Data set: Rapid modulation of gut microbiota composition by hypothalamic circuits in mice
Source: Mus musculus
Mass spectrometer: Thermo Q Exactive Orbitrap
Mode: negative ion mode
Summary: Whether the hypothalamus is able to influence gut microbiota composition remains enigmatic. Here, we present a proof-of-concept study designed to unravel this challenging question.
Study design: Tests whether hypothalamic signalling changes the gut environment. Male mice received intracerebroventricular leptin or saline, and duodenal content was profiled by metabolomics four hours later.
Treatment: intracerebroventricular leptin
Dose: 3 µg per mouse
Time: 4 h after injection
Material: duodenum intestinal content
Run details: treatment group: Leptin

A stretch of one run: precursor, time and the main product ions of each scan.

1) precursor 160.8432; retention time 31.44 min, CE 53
Big peaks: m/z 91.991,160.843
Mid-size peaks: m/z 67.064,123.166,137.100

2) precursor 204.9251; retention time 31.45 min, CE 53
Big peaks: m/z 61.988
Mid-size peaks: m/z 86.035,91.988,91.994,98.912,145.007
Small peaks: m/z 64.072

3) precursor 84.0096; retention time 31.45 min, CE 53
Big peaks: m/z 50.172,59.345,59.572,63.935,70.613,77.341,77.700

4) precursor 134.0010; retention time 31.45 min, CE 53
Big peaks: m/z 91.992,98.008,107.037,130.873

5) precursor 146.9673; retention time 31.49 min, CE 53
Big peaks: m/z 61.988

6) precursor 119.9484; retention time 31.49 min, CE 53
Big peaks: m/z 61.988
Small peaks: m/z 91.993,102.011

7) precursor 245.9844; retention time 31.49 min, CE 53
Big peaks: m/z 61.988
Small peaks: m/z 53.511,56.260,63.435,68.996,84.727,93.210,108.707

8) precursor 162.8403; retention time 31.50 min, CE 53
Big peaks: m/z 61.988
Mid-size peaks: m/z 162.841
Small peaks: m/z 91.003,157.983

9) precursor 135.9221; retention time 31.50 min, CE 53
Big peaks: m/z 61.988
Small peaks: m/z 50.656,73.173

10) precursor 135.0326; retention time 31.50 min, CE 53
Big peaks: m/z 65.015,92.026,135.033
Mid-size peaks: m/z 66.010,91.990,99.927

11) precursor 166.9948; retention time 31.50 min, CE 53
Big peaks: m/z 68.996
Mid-size peaks: m/z 50.007,54.067,91.989,91.994,162.018

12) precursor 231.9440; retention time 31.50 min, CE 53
Big peaks: m/z 61.988
Mid-size peaks: m/z 99.927,138.684
Small peaks: m/z 135.651,144.262

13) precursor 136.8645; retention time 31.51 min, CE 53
Big peaks: m/z 65.999,136.864
Mid-size peaks: m/z 59.782,65.588,70.326,105.307

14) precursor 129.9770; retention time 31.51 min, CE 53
Big peaks: m/z 61.988
Mid-size peaks: m/z 54.066,91.915,91.990

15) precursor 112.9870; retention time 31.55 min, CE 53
Big peaks: m/z 68.996
Small peaks: m/z 112.987

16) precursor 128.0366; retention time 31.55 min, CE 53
Big peaks: m/z 128.037
Mid-size peaks: m/z 91.992,119.184
Small peaks: m/z 78.575

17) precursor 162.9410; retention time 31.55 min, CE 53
Big peaks: m/z 61.988
Small peaks: m/z 79.958,128.925

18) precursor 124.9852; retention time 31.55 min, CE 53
Big peaks: m/z 61.988
Mid-size peaks: m/z 96.961
Small peaks: m/z 65.200,93.691,101.938,111.727

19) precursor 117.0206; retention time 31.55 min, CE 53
Big peaks: m/z 73.030,99.927
Mid-size peaks: m/z 100.955,117.021

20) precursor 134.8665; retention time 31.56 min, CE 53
Big peaks: m/z 92.026,134.867
Mid-size peaks: m/z 65.015,66.010,99.927
Small peaks: m/z 91.994

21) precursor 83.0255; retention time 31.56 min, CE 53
Big peaks: m/z 83.026
Mid-size peaks: m/z 67.134,75.708

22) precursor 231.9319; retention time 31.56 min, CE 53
Big peaks: m/z 61.988
Mid-size peaks: m/z 99.927
Small peaks: m/z 132.864,168.146,169.848

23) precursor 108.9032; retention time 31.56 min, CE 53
Big peaks: m/z 79.739,85.247,87.198

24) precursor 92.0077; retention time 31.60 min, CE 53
Big peaks: m/z 56.893,76.358,81.741,82.750,85.143,85.149

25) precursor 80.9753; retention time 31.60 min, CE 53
Big peaks: m/z 60.245,67.615

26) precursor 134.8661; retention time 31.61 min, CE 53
Big peaks: m/z 92.026,134.867
Mid-size peaks: m/z 65.014,91.991,99.927,120.145
Small peaks: m/z 58.898

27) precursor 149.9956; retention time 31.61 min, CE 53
Big peaks: m/z 51.910,61.337,69.370,73.650,91.804,92.929,108.022,128.670

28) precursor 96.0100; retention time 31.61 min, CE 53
Big peaks: m/z 68.014
Mid-size peaks: m/z 50.003,70.457,81.226,94.211,96.010

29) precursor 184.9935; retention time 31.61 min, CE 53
Big peaks: m/z 68.996,91.993
Mid-size peaks: m/z 96.854,119.867,147.961

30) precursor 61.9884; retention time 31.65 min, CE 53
Big peaks: m/z 61.988
